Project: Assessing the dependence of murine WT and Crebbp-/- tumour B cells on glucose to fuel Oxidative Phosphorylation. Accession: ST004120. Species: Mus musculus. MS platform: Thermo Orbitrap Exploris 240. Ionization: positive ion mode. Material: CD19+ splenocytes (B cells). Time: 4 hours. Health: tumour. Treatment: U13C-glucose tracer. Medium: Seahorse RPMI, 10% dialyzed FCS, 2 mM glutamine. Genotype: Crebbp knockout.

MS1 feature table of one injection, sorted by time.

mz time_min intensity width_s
330.218 19.22 7.6e4 21
285.243 19.22 7.3e4 17
177.055 19.22 6.5e4 19
391.284 19.23 6.6e5 17
365.207 19.23 6.6e5 22
327.008 19.23 6.5e5 17
235.080 19.23 4.4e5 25
371.316 19.23 2.9e5 14
336.326 19.23 2.7e5 17
332.149 19.23 2.6e5 16
163.075 19.23 2.6e5 13
343.154 19.23 2.3e5 20
482.405 19.23 2.2e5 9
680.481 19.23 2.1e5 15
745.099 19.23 2.0e5 7
360.181 19.23 1.7e5 15
227.201 19.23 1.7e5 12
408.369 19.23 1.7e5 16
149.060 19.23 1.6e5 16
214.180 19.23 1.6e5 17
278.212 19.23 1.5e5 18
496.421 19.23 1.5e5 18
256.227 19.23 1.5e5 19
193.159 19.23 1.4e5 12
313.191 19.23 1.3e5 14
297.243 19.23 1.3e5 15
316.188 19.23 1.3e5 15
352.321 19.23 1.3e5 16
213.185 19.23 1.2e5 18
286.238 19.23 1.1e5 12
243.207 19.23 1.1e5 12
314.269 19.23 1.1e5 17
707.326 19.23 1.1e5 8
340.358 19.23 9.7e4 19
311.294 19.23 9.4e4 15
306.300 19.23 8.9e4 14
300.290 19.23 8.7e4 9
308.197 19.23 8.5e4 22
358.163 19.23 8.3e4 14
299.258 19.23 7.2e4 22
600.469 19.23 7.2e4 18
216.196 19.23 6.8e4 18
225.185 19.23 6.7e4 23
335.158 19.23 6.6e4 38
242.211 19.23 6.5e4 7
428.205 19.23 6.5e4 16
208.170 19.25 2.4e5 16
269.248 19.25 2.4e5 12
250.178 19.25 1.9e5 15
261.160 19.25 1.8e5 20
468.390 19.25 1.1e5 18
296.052 19.25 1.0e5 29
297.279 19.25 1.0e5 16
354.337 19.25 9.7e4 15
239.201 19.25 8.6e4 18
222.149 19.25 8.5e4 17
272.258 19.25 7.8e4 16
330.264 19.25 7.8e4 21
288.253 19.25 7.5e4 23
301.180 19.25 7.4e4 12
256.264 19.25 7.3e4 18
232.170 19.25 6.8e4 12
420.332 19.25 6.4e4 23
284.197 19.25 6.2e4 17
152.047 19.25 6.2e4 23
384.221 19.26 3.4e5 24
766.243 19.26 3.0e5 8
419.316 19.26 3.0e5 19
316.285 19.26 2.5e5 16
331.202 19.26 2.2e5 15
372.347 19.26 2.1e5 10
275.175 19.26 1.7e5 16
284.295 19.26 1.5e5 14
236.201 19.26 1.5e5 17
452.395 19.26 1.3e5 18
280.264 19.26 1.1e5 17
253.216 19.26 1.1e5 7
210.185 19.26 9.6e4 16
286.201 19.26 9.5e4 24
277.155 19.26 9.0e4 19
354.206 19.26 9.0e4 20
388.212 19.26 8.7e4 22
230.118 19.26 8.5e4 19
222.185 19.26 8.4e4 12
512.416 19.26 7.9e4 20
281.248 19.26 7.6e4 22
300.253 19.26 6.1e4 24
258.206 19.26 6.0e4 21
195.138 19.26 5.9e4 7
289.274 19.26 5.7e4 14
610.184 19.28 5.9e5 21
425.363 19.28 3.6e5 17
178.159 19.28 3.4e5 18
243.149 19.28 2.6e5 19
328.202 19.28 2.4e5 18
312.326 19.28 2.3e5 18
220.170 19.28 2.1e5 10
370.234 19.28 2.1e5 23
257.165 19.28 1.9e5 19
212.143 19.28 1.9e5 12
315.123 19.28 1.9e5 19
220.133 19.28 1.8e5 20
226.159 19.28 1.6e5 15
788.079 19.28 1.5e5 8
298.274 19.28 1.4e5 17
269.211 19.28 1.4e5 20
329.211 19.28 1.1e5 17
237.185 19.28 9.4e4 16
285.185 19.28 9.3e4 20
681.484 19.28 9.2e4 14
329.154 19.28 8.8e4 17
272.222 19.28 8.8e4 12
249.127 19.28 8.4e4 13
663.454 19.28 8.3e4 12
267.232 19.28 8.0e4 22
311.164 19.28 7.8e4 10
372.319 19.28 7.7e4 18
249.185 19.28 7.4e4 17
311.258 19.28 7.3e4 7
317.186 19.28 7.3e4 16
320.165 19.28 6.4e4 9
244.133 19.28 6.1e4 17
265.216 19.28 6.1e4 14
325.310 19.28 5.7e4 8
684.203 19.30 5.8e5 15
758.222 19.30 3.5e5 16
172.133 19.30 2.6e5 22
280.170 19.30 1.7e5 14
267.175 19.30 1.6e5 15
745.481 19.30 1.5e5 5
760.220 19.30 1.4e5 18
212.033 19.30 1.4e5 31
725.940 19.30 1.3e5 8
294.134 19.30 9.0e4 20
413.266 19.30 8.7e4 20
517.393 19.30 8.6e4 11
223.144 19.30 7.5e4 27
271.227 19.30 7.4e4 23
181.134 19.30 6.5e4 13
269.190 19.30 6.0e4 17
539.163 19.30 5.8e4 11
198.128 19.31 1.6e5 12
256.059 19.31 1.2e5 40
180.102 19.31 9.6e4 25
283.169 19.31 8.7e4 17
724.558 19.31 7.6e4 7
227.212 19.31 7.4e4 15
861.930 19.33 8.7e4 8
647.459 19.33 7.6e4 12
467.147 19.34 7.8e4 28
195.121 19.34 5.2e4 7
339.621 19.36 1.5e5 23
311.056 19.36 6.3e4 7
759.223 19.37 1.8e5 19
834.240 19.37 9.7e4 20
835.239 19.39 9.8e4 14
212.089 19.42 1.1e5 34
832.241 19.44 1.8e5 20
232.112 19.45 5.4e5 11
274.274 19.45 2.2e5 12
193.095 19.48 1.2e5 50
836.237 19.48 5.6e4 8
194.102 19.50 7.6e4 62
246.243 19.50 6.1e4 12
85.076 19.56 3.9e5 4
103.087 19.56 2.8e5 4
290.123 19.59 4.4e5 107
369.348 19.61 9.4e4 20
329.280 19.64 1.0e5 38
276.108 19.69 4.8e4 61
85.076 19.70 1.0e6 3
103.087 19.70 5.8e5 3
98.071 19.70 4.3e5 3
124.087 19.70 1.5e5 6
101.071 19.70 1.4e5 4
214.253 19.74 7.4e4 73
85.076 19.78 8.9e5 3
103.087 19.78 4.5e5 3
172.072 19.85 6.2e4 13
215.094 19.85 4.8e4 4
85.076 19.88 9.8e5 5
98.071 19.88 5.8e5 4
124.087 19.88 2.0e5 4
195.123 19.88 6.1e4 21
242.284 19.93 6.8e4 56
98.071 19.94 3.1e5 4
85.076 19.94 2.7e5 4
124.087 19.94 1.0e5 4
175.133 19.99 4.8e4 35
194.085 20.00 5.6e5 34
172.072 20.05 8.6e4 10
100.078 20.08 4.8e4 5
258.097 20.12 7.6e4 108
215.094 20.12 4.7e4 11
76.039 20.13 8.0e4 8
103.087 20.16 9.1e5 6
98.071 20.16 6.8e5 5
119.082 20.16 5.6e5 6
101.071 20.16 2.5e5 9
124.087 20.16 2.1e5 5
